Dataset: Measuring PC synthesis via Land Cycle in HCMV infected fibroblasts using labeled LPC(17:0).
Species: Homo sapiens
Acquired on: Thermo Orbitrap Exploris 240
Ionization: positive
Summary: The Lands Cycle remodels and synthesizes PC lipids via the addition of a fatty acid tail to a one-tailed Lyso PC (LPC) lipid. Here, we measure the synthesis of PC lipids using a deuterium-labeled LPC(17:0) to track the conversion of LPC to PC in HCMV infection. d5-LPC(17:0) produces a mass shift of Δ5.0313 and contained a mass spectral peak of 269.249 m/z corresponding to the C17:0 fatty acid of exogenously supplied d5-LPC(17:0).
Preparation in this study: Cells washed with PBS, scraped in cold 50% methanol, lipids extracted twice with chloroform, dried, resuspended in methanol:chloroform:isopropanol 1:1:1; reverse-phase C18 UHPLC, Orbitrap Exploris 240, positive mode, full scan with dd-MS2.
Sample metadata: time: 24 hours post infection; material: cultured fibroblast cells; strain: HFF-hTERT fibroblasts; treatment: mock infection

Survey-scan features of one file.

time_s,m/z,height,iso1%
835,894.8837,5.7e4,-
836,950.9099,1.0e5,72
837,940.8312,4.7e4,-
838,924.8725,1.1e5,64
838,920.8988,7.3e4,77
839,976.9254,1.5e5,69
839,1061.0196,1.1e5,86
839,1431.2514,8.3e4,-
839,1004.9933,6.6e4,88
839,1008.9668,6.4e4,81
841,950.8887,1.9e5,65
841,1034.9827,1.2e5,72
841,1240.3441,1.0e5,125
841,1087.0350,7.7e4,73
841,955.8467,6.1e4,-
842,1002.9409,1.1e5,66
842,946.9147,7.5e4,66
842,1432.2578,7.1e4,-
842,1031.0089,5.9e4,78
842,499.4359,4.6e4,-
844,976.9040,8.5e4,82
845,759.6981,2.8e5,60
845,838.8363,2.4e5,61
845,754.7427,1.5e5,62
846,369.3515,5.6e5,27
846,964.9261,1.1e5,72
846,1049.0192,6.0e4,95
846,1060.9983,5.9e4,-
846,585.4837,4.7e4,-
846,850.8361,1.3e5,64
846,801.6874,1.2e5,65
846,822.8053,1.0e5,67
846,546.3595,7.3e4,-
846,807.7688,7.2e4,49
848,1277.3539,1.1e5,106
849,1019.0086,8.1e4,71
849,934.9144,7.0e4,57
850,990.9415,1.4e5,68
850,1075.0358,1.0e5,64
851,1458.2749,6.8e4,-
851,904.8314,9.3e4,-
853,1016.9567,1.0e5,63
853,1101.0512,6.7e4,78
855,1457.2712,7.0e4,-
856,1314.3632,8.1e4,184
856,1459.2829,6.4e4,83
856,799.7296,5.7e4,43
860,1033.0245,5.7e4,66
860,948.9305,5.0e4,67
863,1350.8727,4.7e4,148
868,1281.0520,2.4e5,92
868,1366.1492,1.0e5,-
868,1365.1458,7.4e4,-
868,1287.0107,7.1e4,50
868,1286.0069,5.0e4,-
870,787.7293,1.3e5,63
870,866.8674,1.3e5,67
870,369.3515,1.1e5,28
870,782.7739,1.0e5,58
870,1388.3816,9.9e4,107
870,1388.8813,8.0e4,132
872,601.4860,6.1e4,-
873,1485.3018,4.6e4,96
879,517.4466,1.1e5,-
883,1263.1863,1.1e5,92
883,1462.4006,7.4e4,128
887,904.8320,8.9e4,-
889,1499.4081,6.9e4,119
894,1536.4192,5.8e4,128
900,1573.9280,7.6e4,119
900,1574.4281,6.4e4,143
900,762.2165,4.9e4,-
905,429.0888,5.7e4,-
906,425.1742,1.1e5,-
906,1610.9383,5.5e4,132
906,504.3126,5.3e4,-
907,970.8784,4.7e4,65
909,1331.2494,1.7e5,88
911,1648.9465,8.5e4,101
911,1650.9432,5.5e4,-
911,415.2728,4.7e4,-
911,1648.4468,8.9e4,96
911,945.8662,4.6e4,-
913,209.1172,5.8e5,-
913,648.4055,4.5e4,-
915,1685.4566,6.7e4,116
916,1685.9559,5.8e4,134
919,904.8311,7.9e4,-
919,441.2976,7.0e4,-
920,1722.4668,5.6e4,-
921,1722.9674,5.7e4,-
925,1760.4739,6.1e4,-
930,760.5843,3.4e5,-
930,542.4261,2.1e5,-
930,750.5577,1.9e5,-
930,878.8169,1.2e5,-
930,962.9102,1.2e5,-
930,462.2657,9.4e4,-
930,866.8161,8.4e4,-
930,946.8786,8.1e4,-
930,1796.9851,7.2e4,84
930,1797.4855,7.0e4,102
930,920.8626,5.6e4,-
930,948.8936,5.3e4,-
930,853.8033,5.2e4,-
930,955.8504,5.2e4,-
930,907.8501,4.9e4,-
930,973.8976,4.9e4,-
930,474.0711,4.9e4,-
930,968.8628,4.6e4,-
930,399.3379,4.6e4,-
933,1400.3153,1.1e5,-
933,1399.3119,7.6e4,-
933,1833.9909,7.2e4,-
934,685.4350,6.1e4,-
939,878.8161,7.6e4,-
939,382.3163,4.8e4,-
939,962.9093,7.2e4,-
942,497.3815,1.2e5,-
944,521.4393,4.9e4,-
944,436.2330,4.5e4,-
946,446.2900,4.6e4,-
948,681.4831,5.6e4,-
957,532.4479,5.9e4,-
958,648.5251,8.7e4,-
959,565.4344,5.3e4,-
960,279.2487,4.6e4,-
961,763.7277,4.8e4,-
962,904.8314,8.4e4,-
966,436.2330,4.9e4,-
969,665.5691,8.3e4,-
971,559.4931,1.0e5,-
971,878.8166,7.9e4,-
976,503.4135,6.1e4,-
976,699.6492,5.0e4,-
981,339.3450,1.1e5,-
982,493.2584,6.7e4,-
988,258.2701,1.0e5,-
988,658.4098,5.3e4,-
990,902.7273,6.9e4,-
991,461.2897,4.5e4,-
995,490.3890,6.8e4,-
995,752.3996,5.0e4,-
995,339.1542,4.9e4,-
999,906.2578,5.6e4,68
999,231.0062,5.4e4,-
1003,962.9090,5.9e4,-
1004,811.7567,6.0e4,-
1004,574.2021,5.1e4,-
1007,878.8164,8.3e4,-
1007,521.4392,4.9e4,-
1008,295.1902,4.8e4,-
1009,420.3448,7.4e4,-
1010,676.5562,6.1e4,-
1010,568.2490,5.2e4,-
1013,576.4173,5.2e4,-
1013,498.3999,1.4e5,-
1013,299.0616,5.6e4,-
1014,438.2757,4.6e4,-
1015,415.2729,5.0e4,-
1015,544.4571,4.6e4,-
1016,471.2141,2.6e5,-
1016,722.5265,5.2e4,-
1016,465.2676,4.6e4,-
1017,531.2716,1.7e5,-
1018,381.2975,8.7e4,-
1018,660.5923,4.9e4,-
1018,979.8506,4.6e4,-
1019,449.1546,4.8e4,-
1020,642.3422,9.4e4,-
1024,401.1845,6.5e4,-
1024,968.8625,5.1e4,72
1024,465.3767,4.7e4,-
1024,425.1360,4.7e4,-
1025,683.3184,1.8e5,42
1025,878.8164,8.4e4,-
1025,668.5819,6.1e4,-
1025,660.5922,4.7e4,-
1026,443.2312,6.2e4,-
1027,988.9233,7.7e4,-
1027,962.9089,7.3e4,-
1027,491.2311,5.6e4,-
1028,442.2280,3.7e5,-
1028,412.1885,6.3e4,-
1028,786.4930,4.6e4,-
1029,453.2247,2.0e5,-
1031,355.0699,5.3e4,-
1031,613.1809,5.3e4,-
1032,353.2661,7.3e4,-
1032,587.4557,6.2e4,-
1034,382.1706,1.8e5,-
1034,372.3472,5.2e4,-
1035,423.2204,5.7e4,-
1036,617.4661,8.2e4,-
1038,550.3526,2.0e5,-
1038,904.8313,7.6e4,-
1038,401.1846,6.5e4,-
1038,313.2736,4.5e4,-
1039,413.1931,5.1e4,-
1039,878.7275,4.7e4,-
